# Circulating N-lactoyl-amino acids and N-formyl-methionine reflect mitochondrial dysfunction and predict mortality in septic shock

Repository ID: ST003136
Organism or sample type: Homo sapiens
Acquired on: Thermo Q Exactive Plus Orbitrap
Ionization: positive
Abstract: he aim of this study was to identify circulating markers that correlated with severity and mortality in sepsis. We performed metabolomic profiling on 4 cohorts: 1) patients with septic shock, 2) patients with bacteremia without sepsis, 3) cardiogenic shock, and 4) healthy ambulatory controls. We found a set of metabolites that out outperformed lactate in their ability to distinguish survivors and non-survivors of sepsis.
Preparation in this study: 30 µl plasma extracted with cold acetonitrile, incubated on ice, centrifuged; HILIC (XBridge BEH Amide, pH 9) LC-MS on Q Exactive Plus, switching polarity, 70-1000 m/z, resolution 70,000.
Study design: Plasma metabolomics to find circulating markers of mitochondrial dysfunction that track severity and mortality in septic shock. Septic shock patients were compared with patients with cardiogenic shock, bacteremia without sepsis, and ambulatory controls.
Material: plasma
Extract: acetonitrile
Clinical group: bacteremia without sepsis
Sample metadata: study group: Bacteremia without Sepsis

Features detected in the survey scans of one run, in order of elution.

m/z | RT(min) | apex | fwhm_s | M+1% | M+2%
520.920 | 6.17 | 7.9e5 | 22 | - | -
418.989 | 6.17 | 7.4e5 | 10 | - | -
602.922 | 6.17 | 7.0e5 | 21 | - | -
646.912 | 6.17 | 6.6e5 | 21 | - | -
351.019 | 6.17 | 6.5e5 | 10 | - | -
943.924 | 6.17 | 6.3e5 | 26 | - | -
686.436 | 6.17 | 6.1e5 | 18 | - | -
645.435 | 6.17 | 6.0e5 | 15 | - | -
269.048 | 6.17 | 5.5e5 | 11 | - | -
891.945 | 6.17 | 5.0e5 | 8 | - | -
439.925 | 6.17 | 4.8e5 | 13 | - | -
269.027 | 6.17 | 4.7e5 | 31 | - | -
84.555 | 6.17 | 4.5e5 | 5 | - | -
187.023 | 6.17 | 3.9e5 | 13 | - | -
187.012 | 6.17 | 3.6e5 | 3 | - | -
106.972 | 6.17 | 3.6e5 | 22 | - | -
518.015 | 6.17 | 3.3e5 | 26 | - | -
821.421 | 6.17 | 3.2e5 | 17 | - | -
427.945 | 6.17 | 3.2e5 | 14 | - | -
915.403 | 6.17 | 3.0e5 | 13 | - | -
474.000 | 6.17 | 3.0e5 | 13 | - | -
469.936 | 6.17 | 2.8e5 | 18 | - | -
128.970 | 6.17 | 2.6e5 | 21 | - | -
910.287 | 6.17 | 2.5e5 | 9 | - | -
128.962 | 6.17 | 2.5e5 | 21 | - | -
663.476 | 6.17 | 2.3e5 | 7 | - | -
996.905 | 6.17 | 2.2e5 | 10 | - | -
751.900 | 6.17 | 2.2e5 | 5 | - | -
93.666 | 6.17 | 2.2e5 | 8 | - | -
128.937 | 6.17 | 2.2e5 | 13 | - | -
569.494 | 6.17 | 2.2e5 | 7 | - | -
524.953 | 6.17 | 2.2e5 | 9 | - | -
442.950 | 6.17 | 2.0e5 | 7 | - | -
71.658 | 6.17 | 2.0e5 | 17 | - | -
128.944 | 6.17 | 1.5e5 | 11 | - | -
660.964 | 6.19 | 1.2e6 | 10 | - | -
75.444 | 6.19 | 9.1e5 | 6 | - | -
510.449 | 6.19 | 8.6e5 | 22 | 41 | -
779.918 | 6.19 | 7.9e5 | 23 | - | -
931.943 | 6.19 | 7.7e5 | 22 | 59 | -
